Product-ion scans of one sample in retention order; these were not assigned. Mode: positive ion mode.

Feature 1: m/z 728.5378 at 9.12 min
377.2654:100 374.2593:35 551.3955:21 378.2696:20 374.7620:15 551.8964:11 337.2072:6 377.2090:4 552.3936:4 243.1480:4 375.7667:3 383.7562:3 375.2569:2 232.0850:2

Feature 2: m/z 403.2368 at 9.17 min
401.2673:100 403.2380:70 228.1380:12 373.1911:10 174.0878:8 188.1083:7 216.1378:6 333.1613:6 263.2349:5 189.1094:5 337.2827:5 202.1241:5 374.7515:5 213.1214:5

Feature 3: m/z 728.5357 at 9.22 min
377.2649:100 374.2571:36 551.3970:18 374.7582:17 378.2683:16 551.8978:12 337.2044:6 375.2601:4 552.4016:4 319.1940:3 197.1191:2 131.0018:2 338.2062:1 243.1424:1

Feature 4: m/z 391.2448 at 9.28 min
391.2434:100 123.0466:55 389.2811:22 145.0985:20 81.0712:18 285.1768:17 389.2460:17 94.0773:16 159.1274:15 161.0563:15 191.1717:15 149.1152:13 181.1210:13 235.1689:13

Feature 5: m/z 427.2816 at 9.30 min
427.2852:100 425.2601:21 425.3292:15 336.3335:15 145.1014:12 405.1258:11 425.3578:11 308.1473:10 328.1323:10 411.2935:10 387.0401:10 198.9688:10 291.2430:10 417.7505:10

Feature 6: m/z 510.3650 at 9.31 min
142.0265:100 369.3425:71 341.3034:56 370.3475:20 155.0076:18 492.3472:15 338.3422:12 175.1508:10 339.3440:10 85.1024:9 477.2872:9 365.3206:7 508.2822:7 95.0878:6

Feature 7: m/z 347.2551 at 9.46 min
347.2536:100 112.0283:10 345.2408:8 341.1658:6 331.2134:6 283.1447:6 131.0037:5 280.0699:5 133.0804:5 306.2426:5 251.0606:5 305.8009:4 311.2530:4 110.1057:4

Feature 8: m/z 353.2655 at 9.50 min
353.2633:100 231.1467:14 335.3152:14 325.2171:10 228.1437:8 245.2229:8 351.2871:7 351.1635:7 220.1248:7 123.0387:6 211.1267:6 260.0714:6 350.2386:6 117.0063:6

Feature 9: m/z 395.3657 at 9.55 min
395.3655:100 81.0720:14 159.1155:13 133.1022:13 97.1007:11 105.0686:8 145.0937:7 393.3040:7 165.1662:7 95.0844:6 203.0016:6 193.2033:6 299.2787:6 255.2123:6

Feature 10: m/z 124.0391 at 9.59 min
124.0391:100 80.0504:6

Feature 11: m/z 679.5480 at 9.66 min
349.2710:100 353.2655:100 350.2726:36 515.3970:9 354.2702:8 351.2769:4 350.7626:4 513.3975:3 515.9016:3 513.9003:2 514.4070:2 351.2306:1 331.2184:1 348.2594:1

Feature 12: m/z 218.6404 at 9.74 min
207.1321:100 149.0090:58 131.0032:41 217.1043:28 167.0228:27 109.1008:20 95.0838:19 208.1317:14 216.1345:13 96.0876:12 198.1175:12 161.0866:10 165.1626:9 121.0997:8

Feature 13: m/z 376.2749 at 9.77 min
376.2729:100 339.2193:33 265.2500:20 112.0280:14 339.2880:7 223.0487:6 357.2291:6 357.2980:5 244.1393:5 340.2948:4 121.0993:4 321.2122:4 358.3036:3 149.0139:3

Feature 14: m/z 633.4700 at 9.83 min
633.4701:100 631.4555:13 337.2288:5 631.3893:4 630.4021:3 353.2211:2 630.4468:2 630.5029:2 279.2186:2 482.1816:2 184.0704:2 614.4740:2 163.1501:2 335.2188:2

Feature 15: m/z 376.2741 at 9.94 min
121.0639:100 339.2218:89 376.2789:78 139.0945:53 138.0925:37 357.2314:28 113.1305:25 228.1030:22 167.0791:21 265.2519:21 367.3077:21 369.2479:21 341.2197:19 250.1132:18

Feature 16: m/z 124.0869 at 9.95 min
124.0862:100 83.0596:6

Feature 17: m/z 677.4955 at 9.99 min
677.4956:100 350.2977:12 675.4710:8 674.4224:4 349.2850:4 388.2495:4 337.1673:3 674.4590:3 133.0988:3 199.1497:3 673.5076:3 442.3981:3 549.2629:3 472.1853:2

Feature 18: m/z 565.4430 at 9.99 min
565.4491:100 563.3738:25 562.5084:19 215.1572:19 562.3820:19 104.1084:17 544.5016:16 223.1052:15 247.2430:15 379.3225:15 124.0477:15 239.0333:15 337.2049:15 140.0735:15

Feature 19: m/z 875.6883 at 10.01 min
449.3384:100 467.3469:77 468.3535:31 450.3423:25 875.6838:20 451.3489:6 427.3506:6 467.2870:6 184.0748:5 428.3533:4 872.7020:4 849.5549:4 215.1753:4 872.5826:4

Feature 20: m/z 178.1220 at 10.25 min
178.1203:100 119.0496:11 149.1116:9 155.9720:8 112.0769:5 135.9208:5 151.1927:4

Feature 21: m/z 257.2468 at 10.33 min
257.2475:100 103.0744:15 205.0504:11 83.0855:10 101.0577:10 117.0918:9 163.1456:9 85.1011:8 108.0867:7 123.1184:7 173.1490:7 219.2195:7 89.0591:6 167.1466:6

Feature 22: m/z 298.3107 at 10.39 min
298.3068:100 257.2501:27 258.2447:15 251.9100:12 296.6788:8 109.1034:7 152.0840:7 210.1272:7 211.0206:7 189.0782:6 228.2383:6 133.0841:6 149.1334:6 203.1773:6

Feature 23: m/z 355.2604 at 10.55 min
355.2624:100 353.2909:42 353.2686:26 338.3202:19 353.1988:18 111.1224:17 95.0843:16 191.1347:15 247.2478:14 331.2912:14 335.2574:12 147.1208:11 130.9987:11 310.3030:11

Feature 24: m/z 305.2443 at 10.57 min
305.2414:100 212.2395:10 181.0177:8 262.8362:7 177.0641:6 186.0851:6 232.0555:5 176.0554:5 303.1541:5 159.0800:4 281.2269:4 81.0710:4 190.1186:4 111.9813:4

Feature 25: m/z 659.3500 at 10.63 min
659.3427:100 366.1416:46 204.0873:44 138.0527:34 186.0793:27 278.9976:25 255.0036:22 657.4692:22 168.0612:21 297.0166:20 362.3157:19 367.1398:18 554.4902:17 200.9941:16

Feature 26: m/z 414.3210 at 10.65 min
414.3207:100 130.0489:53 190.0709:42 242.1747:19 302.1907:13 172.0638:9 412.3792:4 265.0579:4 412.1571:4 169.1021:4 131.0543:4 243.1752:4 394.2520:3 107.0811:3

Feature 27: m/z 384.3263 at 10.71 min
384.3215:100 122.0956:37 105.0658:30 245.2388:13 359.1917:13 171.0054:12 179.0701:12 129.0929:12 169.0300:11 169.0734:11 276.2778:11 331.2159:11 137.9653:11 232.1645:11

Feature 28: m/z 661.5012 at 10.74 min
661.5028:100 659.4848:8 337.2355:6 365.2673:5 339.2868:4 597.4091:3 347.2533:3 338.2335:3 381.2999:3 360.1537:2 529.6807:2 658.5734:2 355.2554:2 497.3062:2

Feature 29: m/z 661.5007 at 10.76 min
661.5024:100 337.2366:13 659.4838:9 338.2420:3 658.4373:3 658.4732:3 347.2538:3 365.2629:2 339.2865:2 659.0008:2 658.5875:2 155.0094:2 318.1997:2 658.3810:2

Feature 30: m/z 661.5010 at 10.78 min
661.4961:100 337.2362:32 659.4899:13 338.2405:9 339.2871:7 658.4786:7 658.4470:7 184.0726:6 589.4740:6 287.1852:6 658.4107:6 348.3031:5 247.0812:5 642.4520:5

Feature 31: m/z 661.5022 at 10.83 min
661.5026:100 337.2353:47 347.2563:10 338.2383:10 348.2585:4 659.4896:2 339.2415:2 658.4703:1 337.1748:1 659.4135:1 271.2243:1 349.2686:1 658.6152:1 659.5499:1

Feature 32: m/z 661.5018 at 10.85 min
661.5008:100 337.2333:46 347.2537:10 338.2380:6 659.4800:3 339.2403:2 348.2662:2 658.4767:1 326.2757:1 349.2706:1

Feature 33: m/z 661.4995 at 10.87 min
661.5001:100 337.2328:43 338.2405:11 347.2549:9 659.4868:3 658.4603:2 524.5047:2 347.2166:1 337.1710:1 348.2582:1 339.2426:1 184.0751:1 617.8940:1 333.2937:1

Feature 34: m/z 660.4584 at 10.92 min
216.0608:100 337.2382:50 524.5031:26 658.4659:17 347.2568:12 297.8810:11 522.5004:11 217.0658:11 658.4133:11 198.1624:10 285.1774:9 326.2634:9 552.6680:8 270.1678:7

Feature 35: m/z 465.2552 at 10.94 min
465.2557:100 431.2729:23 263.1215:16 432.2691:12 409.1896:11 401.2220:11 417.2459:9 416.2536:9 332.1626:8 371.1748:7 229.1405:7 431.2211:7 208.0775:7 137.0593:6

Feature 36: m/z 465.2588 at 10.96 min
465.2570:100 432.4082:51 463.3594:38 126.0153:37 462.4306:37 447.2116:35 275.2777:31 449.2900:30 141.0777:27 151.0739:27 280.7274:27 289.1393:27 189.1077:25 447.3788:25

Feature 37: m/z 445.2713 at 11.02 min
445.2695:100 443.3195:43 442.3564:21 240.0743:17 443.2102:12 386.2019:11 203.1039:11 104.0685:9 331.2232:9 189.1614:9 202.1237:9 442.4393:9 122.0747:9 226.0636:9

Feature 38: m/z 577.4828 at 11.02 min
577.4865:100 575.3237:32 83.0876:31 149.1304:30 431.2989:26 574.4697:25 119.0866:23 298.0002:20 575.4491:20 137.0623:19 389.3573:19 575.5696:19 498.3439:18 125.0878:18

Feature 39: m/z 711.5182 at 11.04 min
711.5142:100 709.5149:15 709.4659:9 184.0751:8 337.2307:7 215.1567:7 708.5370:7 109.0741:6 147.1134:6 366.7155:6 177.0524:5 373.2001:5 702.4543:5 281.1056:4

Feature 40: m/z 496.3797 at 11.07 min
496.3760:100 300.2307:73 372.2520:17 301.2348:15 214.1237:11 202.1230:10 230.1537:9 284.2041:8 218.1514:8 217.1405:7 229.1389:7 242.1505:7 481.3526:7 480.3505:7

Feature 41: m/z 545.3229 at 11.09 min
545.3256:100 543.3738:10 165.0888:5 127.0645:4 215.1293:4 272.2073:4 130.0510:4 196.0148:4 218.1558:3 436.3633:3 542.3941:3 163.0745:3 377.7554:3 297.1115:3

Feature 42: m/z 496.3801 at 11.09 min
496.3791:100 372.2538:46 300.2321:43 480.3474:23 228.1393:17 218.1536:12 214.1206:11 184.0757:11 202.1245:11 354.2435:10 493.3117:10 494.8308:10 312.2275:9 250.9155:8

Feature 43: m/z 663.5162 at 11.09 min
663.5170:100 524.5015:54 661.4984:30 522.4866:22 337.2337:14 525.5038:13 523.4853:8 294.2786:7 312.2935:7 661.4294:6 660.4390:5 660.4893:4 89.0626:4 228.0938:4

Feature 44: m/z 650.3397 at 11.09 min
650.3391:100 186.0766:94 366.1374:83 264.2693:49 647.4332:48 265.2738:43 202.9861:40 297.0069:35 144.0668:34 204.0859:34 168.0648:31 231.1664:31 647.4914:31 252.2750:29

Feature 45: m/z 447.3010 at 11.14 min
447.2993:100 428.3655:30 230.1521:23 165.0891:18 231.1541:17 389.2251:14 427.3564:13 429.3660:12 216.1294:9 203.1174:9 431.2687:8 245.1661:6 391.2264:6 188.1011:6

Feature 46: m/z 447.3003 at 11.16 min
428.3629:100 447.2943:93 165.0922:59 427.3571:54 429.3660:33 205.1220:26 216.1420:14 166.0920:10 431.2759:10 230.1489:9 389.2211:9 164.0835:9 445.3615:9 391.2345:9

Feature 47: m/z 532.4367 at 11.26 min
137.0601:100 417.3658:70 116.0705:57 529.3881:51 204.0896:30 247.0505:27 480.0504:25 482.2926:25 530.3802:24 164.0741:23 189.0753:23 250.1434:23 104.1091:22 184.0738:21

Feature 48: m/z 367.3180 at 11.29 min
365.1607:100 309.1987:88 365.1166:88 326.3372:86 365.2856:73 310.3126:69 256.2603:67 341.2271:63 327.3354:61 299.8282:59 125.0953:57 198.0892:49 323.3163:49 325.9032:49

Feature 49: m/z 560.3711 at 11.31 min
232.1317:100 560.3752:91 370.1988:78 282.1847:39 269.2242:36 312.1617:29 342.2021:26 500.3601:17 173.1340:15 254.1215:14 214.1240:13 191.1292:12 501.3567:10 238.1222:10

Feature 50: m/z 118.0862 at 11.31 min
118.0862:100 101.0586:4

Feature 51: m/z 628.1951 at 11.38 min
371.1001:100 355.0679:61 223.0628:41 356.0706:32 372.1005:26 285.0103:25 299.0620:25 445.1171:25 397.3789:22 359.0276:18 373.0946:17 225.0414:16 398.3887:13 297.0818:12

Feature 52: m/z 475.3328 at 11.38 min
258.1827:100 228.1371:12 259.1875:12 242.1561:10 214.1272:6 202.1240:6 473.3329:5 215.1285:5 229.1421:5 243.1609:4 443.2669:4 473.2928:4 230.1523:3 187.1000:3

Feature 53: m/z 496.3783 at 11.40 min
496.3780:100 202.1208:10 480.3481:8 326.2450:7 452.3182:7 398.2686:5 218.1565:5 327.2471:5 481.3452:4 188.1071:4 410.2568:4 396.2589:4 440.3122:4 201.1253:4

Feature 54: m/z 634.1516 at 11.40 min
634.1542:100 374.1005:19 357.0677:19 373.0947:17 631.4705:15 216.1357:14 301.0581:14 226.0648:13 358.0775:13 375.1025:12 225.0437:11 372.1000:11 448.1247:9 226.0388:9

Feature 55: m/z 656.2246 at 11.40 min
656.2216:100 653.4557:82 650.1388:65 299.0580:58 239.0971:47 653.5764:43 617.4756:42 279.2268:41 299.2622:41 397.3817:41 254.2166:40 654.5284:38 532.4501:33 652.4894:33

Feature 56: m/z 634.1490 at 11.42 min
634.1511:100 374.0986:23 358.0652:19 225.0571:19 373.0948:16 371.0973:14 632.4748:12 227.0372:12 301.0643:12 224.0623:11 372.1024:11 216.1381:10 299.0558:8 356.0715:8

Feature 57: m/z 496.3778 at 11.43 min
496.3775:100 372.2554:10 300.2332:10 398.2743:10 335.1514:6 436.3231:6 452.3146:6 226.1233:6 480.3419:5 296.2018:5 326.2466:5 208.1100:5 253.1440:5 437.3241:4

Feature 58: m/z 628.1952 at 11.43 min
371.1023:100 355.0705:49 223.0621:44 299.0602:37 225.0410:27 445.1174:26 372.0963:22 285.0090:21 297.0864:16 359.0284:15 356.0757:14 373.0871:13 281.0511:12 446.1169:12

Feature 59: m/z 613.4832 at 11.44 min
613.4796:100 611.4052:17 371.1056:11 335.2539:11 223.0638:9 149.1295:9 336.2588:7 315.2644:6 595.4498:6 95.0818:6 261.8470:6 261.2221:6 610.5700:5 145.0814:5

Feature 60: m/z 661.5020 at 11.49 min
661.5010:100 551.3303:3 659.4760:2 357.2802:2 658.4584:2 659.3796:1 510.0707:1 552.3334:1 205.0362:1 607.4999:1 188.9345:1 439.2014:1 520.4320:1 165.0925:1

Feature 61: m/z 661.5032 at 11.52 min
661.5011:100 659.4722:9 439.2055:6 383.1413:6 496.2740:4 658.4730:3 252.0448:3 609.4175:3 658.5383:3 251.1068:3 361.0296:3 551.3290:3 361.1896:3 658.3842:3

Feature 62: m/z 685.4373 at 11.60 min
685.4353:100 184.0719:6 360.3157:5 682.0104:4 173.1253:4 683.5117:4 279.2413:4 651.6567:3 541.5282:3 682.5156:3 205.1094:3 506.3316:3 247.0832:3 405.2721:3

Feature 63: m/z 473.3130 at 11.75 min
473.3095:100 216.1392:15 456.2829:15 471.3326:14 458.2889:13 202.1209:12 413.2532:10 417.2537:9 188.0956:9 418.2504:9 257.1752:8 217.1380:7 327.1650:6 470.2390:6

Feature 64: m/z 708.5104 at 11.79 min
708.5101:100 663.4560:52 439.2048:41 607.3915:40 551.3245:31 495.2624:25 664.4468:24 608.4028:19 496.2705:17 251.0456:14 383.1376:13 665.4515:13 440.2030:13 705.4764:8

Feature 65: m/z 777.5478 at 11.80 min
777.5524:100 184.0709:21 435.2716:19 365.2622:12 774.5222:10 391.2797:8 183.0792:5 366.2667:5 146.9830:5 185.0753:4 362.2704:4 775.5505:4 123.1166:4 183.1165:4

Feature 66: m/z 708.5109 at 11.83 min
708.5108:100 607.3921:73 663.4510:68 495.2701:62 551.3305:42 439.1991:34 664.4558:28 706.5003:26 440.2079:18 496.2619:18 608.3978:16 327.0752:15 552.3297:15 383.1350:14

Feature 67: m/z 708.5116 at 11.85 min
708.5111:100 663.4516:89 495.2685:89 439.2050:81 551.3262:75 607.3859:60 496.2701:39 664.4515:35 552.3378:28 327.0770:25 608.4052:25 383.1421:19 440.2026:19 609.3972:19

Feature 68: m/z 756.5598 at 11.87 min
756.5603:100 184.0740:17 125.0013:2 572.5015:2 299.2619:2 754.5095:1 262.2523:1 753.4604:1 286.2484:1 189.1649:1 753.2729:1 178.1192:1 426.2586:1 438.2858:1

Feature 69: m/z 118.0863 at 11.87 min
118.0867:100 117.9599:27 116.9705:6 118.1242:6

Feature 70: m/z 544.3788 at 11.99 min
216.1369:100 201.1131:45 217.1423:15 172.0743:9 173.0845:7 544.3855:6 202.1183:4 186.0896:4 188.1064:4 157.0896:3 158.0952:2 164.1083:2 148.0097:2 171.1169:2

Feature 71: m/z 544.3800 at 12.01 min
216.1381:100 201.1153:27 217.1414:23 544.3781:11 202.1197:7 186.0927:4 173.0842:4 188.1069:4 172.0748:4 541.4200:2 145.0954:2 218.1418:2 542.3999:2 541.3630:2

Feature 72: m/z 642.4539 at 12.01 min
642.4603:100 624.4406:77 472.2853:58 347.2529:54 625.4393:34 349.1669:31 609.4171:28 473.2896:26 404.2244:21 366.2102:20 640.5550:17 640.4426:14 376.1871:14 351.1758:13

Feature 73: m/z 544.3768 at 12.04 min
216.1381:100 201.1137:61 172.0771:41 202.1282:38 217.1404:21 174.0984:20 188.1050:19 218.1164:19 542.5373:18 173.0981:17 499.2989:16 341.3235:15 419.3879:15 402.3468:14

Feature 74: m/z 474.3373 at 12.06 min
474.3367:100 268.1649:7 418.2675:5 431.3501:5 133.0918:5 471.2993:4 439.2694:4 414.3046:4 231.0255:4 472.3221:3 187.0698:3 268.2224:3 93.0744:3 382.1705:3

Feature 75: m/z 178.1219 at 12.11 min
178.1248:100 119.0479:13 138.0845:12 135.9282:8 131.9984:7 134.9297:6

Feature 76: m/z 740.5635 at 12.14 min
740.5649:100 738.5449:22 578.5038:4 737.5179:3 737.4644:3 299.2538:2 597.4837:2 456.2953:2 528.3552:2 737.5830:2 347.2582:2 184.0708:2 369.2343:2 329.8614:2

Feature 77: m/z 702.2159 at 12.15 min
355.0701:100 371.1006:92 299.0616:72 223.0638:57 225.0423:47 445.1200:43 285.0090:41 372.1023:37 356.0692:36 359.0287:35 559.4741:28 297.0808:26 373.0972:26 429.0847:25

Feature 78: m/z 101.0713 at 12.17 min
101.0705:100 98.0060:6

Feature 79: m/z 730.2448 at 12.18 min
727.4724:100 727.9797:83 728.4769:44 730.2444:27 184.0767:14 395.3039:11 704.4915:11 223.9866:11 685.4351:11 356.0817:10 680.7209:10 571.4494:9 133.1029:8 211.1711:8

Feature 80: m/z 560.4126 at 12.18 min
560.4109:100 308.1230:24 364.1953:13 406.2356:11 295.1179:11 516.3505:11 448.2853:11 294.1062:8 392.2199:8 322.1448:7 557.3871:7 548.4119:6 350.1802:6 558.4471:6

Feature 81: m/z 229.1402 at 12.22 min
229.1421:100 184.8920:13 131.9630:11 119.9731:11 95.0506:10 214.1064:10 165.9569:9 206.9877:9 108.0431:8 118.0624:7 187.0968:6 200.9737:5

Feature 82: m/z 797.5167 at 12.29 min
797.5189:100 519.2853:11 184.0718:6 795.3588:3 520.2953:3 793.5326:3 614.5048:3 185.0378:3 510.4568:2 738.5369:2 462.2843:2 795.5242:2 664.3522:2 794.3618:2

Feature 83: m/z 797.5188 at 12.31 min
797.5214:100 184.0715:17 519.2930:12 795.5067:10 794.6017:7 793.6215:7 481.2748:6 794.5234:5 794.3449:5 793.5334:5 738.5145:5 492.3152:5 241.1689:5 657.5431:4

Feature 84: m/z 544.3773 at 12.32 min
544.3790:100 234.1482:94 216.1371:84 188.1071:42 218.1141:19 160.1092:13 217.1391:13 541.4175:13 235.1473:12 219.1235:12 189.1102:11 202.1249:10 173.0933:7 541.5400:7

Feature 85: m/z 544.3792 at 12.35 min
544.3816:100 188.1074:61 234.1476:52 216.1350:40 189.1256:29 542.4169:20 541.7308:17 235.1566:15 371.3205:14 218.1263:13 514.5946:13 542.3372:13 473.5135:12 159.1009:12

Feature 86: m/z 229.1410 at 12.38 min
229.1372:100 204.1022:31 129.9740:21 163.9640:20 148.0827:16 163.0000:14 165.9621:14 119.9729:13 185.8901:13 141.9808:12 189.0741:12 215.1043:12 184.8810:10 206.7826:9

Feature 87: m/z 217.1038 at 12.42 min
217.1057:100 111.8851:12 213.9448:9 177.9516:8 174.9577:7 201.1138:6 149.1083:6 192.9664:5

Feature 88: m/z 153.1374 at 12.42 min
153.1383:100 151.0442:8

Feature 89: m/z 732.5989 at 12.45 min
570.5504:100 552.5365:50 571.5489:39 553.5421:27 184.0726:19 534.5293:14 729.5524:12 266.2812:10 268.2623:10 535.5345:9 285.2930:8 284.2995:8 587.5098:6 404.2383:6

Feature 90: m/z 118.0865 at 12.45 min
118.0862:100 94.9430:9

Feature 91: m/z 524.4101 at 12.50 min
524.4108:100 300.2285:70 401.2890:22 216.1354:21 508.3690:19 400.2819:18 217.1431:16 301.2350:16 188.1048:10 228.1401:9 521.3837:9 202.1237:8 355.2446:8 509.3730:7

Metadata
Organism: Mus musculus
Acquired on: maXis
Preparation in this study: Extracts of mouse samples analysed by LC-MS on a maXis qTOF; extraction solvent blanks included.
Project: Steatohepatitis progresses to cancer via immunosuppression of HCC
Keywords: HCC, NAFLD, NASH
